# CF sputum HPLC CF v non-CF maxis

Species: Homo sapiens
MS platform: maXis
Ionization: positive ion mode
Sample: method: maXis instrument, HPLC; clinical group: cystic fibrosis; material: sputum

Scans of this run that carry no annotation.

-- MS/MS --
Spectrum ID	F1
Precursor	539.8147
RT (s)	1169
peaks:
[120.0792, 53]
[129.1029, 23]
[166.0875, 34]
[189.1206, 37]
[212.1055, 26]
[267.1315, 100]
[297.1534, 85]
[325.1501, 81]
[355.9705, 23]
[376.1480, 34]

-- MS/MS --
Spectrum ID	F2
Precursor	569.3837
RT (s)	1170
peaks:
[159.0927, 22]
[201.1233, 26]
[227.1724, 17]
[229.1191, 50]
[229.1539, 100]
[230.1561, 20]
[340.2630, 20]
[342.2018, 19]
[352.1640, 28]
[555.3771, 16]

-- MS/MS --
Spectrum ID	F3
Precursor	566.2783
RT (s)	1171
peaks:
[120.0798, 20]
[159.0921, 100]
[160.0931, 12]
[187.1067, 23]
[199.1812, 15]
[201.1247, 31]
[227.1754, 21]
[229.1149, 13]
[229.1536, 20]
[335.1382, 42]

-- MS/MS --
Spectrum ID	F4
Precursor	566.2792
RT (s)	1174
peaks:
[120.0800, 51]
[129.1046, 17]
[130.0652, 20]
[132.0811, 14]
[159.0915, 100]
[185.1618, 14]
[187.1048, 35]
[263.1428, 18]
[335.1399, 63]
[352.1653, 34]

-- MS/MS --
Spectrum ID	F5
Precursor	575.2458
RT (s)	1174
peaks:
[104.0516, 45]
[129.0659, 35]
[159.0898, 40]
[188.0701, 90]
[189.0731, 26]
[205.0984, 86]
[240.0961, 100]
[241.0998, 29]
[295.1389, 22]
[336.1351, 39]

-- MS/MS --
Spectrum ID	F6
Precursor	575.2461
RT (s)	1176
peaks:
[104.0527, 54]
[129.0650, 26]
[130.0684, 23]
[159.0916, 52]
[188.0719, 95]
[205.0974, 62]
[206.1016, 20]
[240.0983, 100]
[336.1370, 46]
[371.1427, 21]

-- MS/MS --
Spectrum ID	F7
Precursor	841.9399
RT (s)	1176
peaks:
[104.0554, 7]
[187.0789, 10]
[200.1354, 8]
[229.1545, 100]
[230.1588, 35]
[276.1174, 8]
[328.2214, 18]
[347.1547, 18]
[448.2273, 7]
[597.2169, 7]

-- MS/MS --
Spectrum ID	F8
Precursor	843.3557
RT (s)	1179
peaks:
[150.0625, 7]
[179.1931, 7]
[198.0744, 7]
[229.1559, 100]
[230.1564, 33]
[263.1418, 10]
[363.1879, 6]
[371.2226, 7]
[564.7868, 6]
[605.2408, 6]

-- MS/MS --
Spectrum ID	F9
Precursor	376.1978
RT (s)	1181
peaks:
[91.0553, 9]
[120.0798, 100]
[121.0824, 8]
[136.0780, 9]
[166.0847, 14]
[183.1111, 15]
[186.0907, 11]
[247.0230, 11]
[300.0885, 8]
[350.2378, 9]

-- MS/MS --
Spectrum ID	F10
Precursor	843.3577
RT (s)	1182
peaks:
[173.1504, 6]
[183.1428, 5]
[229.1539, 100]
[229.2047, 5]
[230.0787, 5]
[230.1604, 20]
[231.1667, 6]
[356.2687, 5]
[470.2556, 5]
[583.2438, 10]

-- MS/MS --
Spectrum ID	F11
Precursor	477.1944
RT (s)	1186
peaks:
[120.0820, 14]
[128.0705, 87]
[129.0688, 11]
[216.1352, 15]
[250.0136, 24]
[276.0429, 52]
[277.0427, 16]
[294.0525, 100]
[295.0585, 28]
[296.0530, 14]

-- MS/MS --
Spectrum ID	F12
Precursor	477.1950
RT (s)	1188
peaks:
[120.0811, 10]
[128.0702, 100]
[250.0140, 10]
[251.0187, 10]
[276.0453, 56]
[294.0541, 59]
[295.0579, 24]
[296.0463, 16]
[306.0603, 16]
[362.1664, 11]
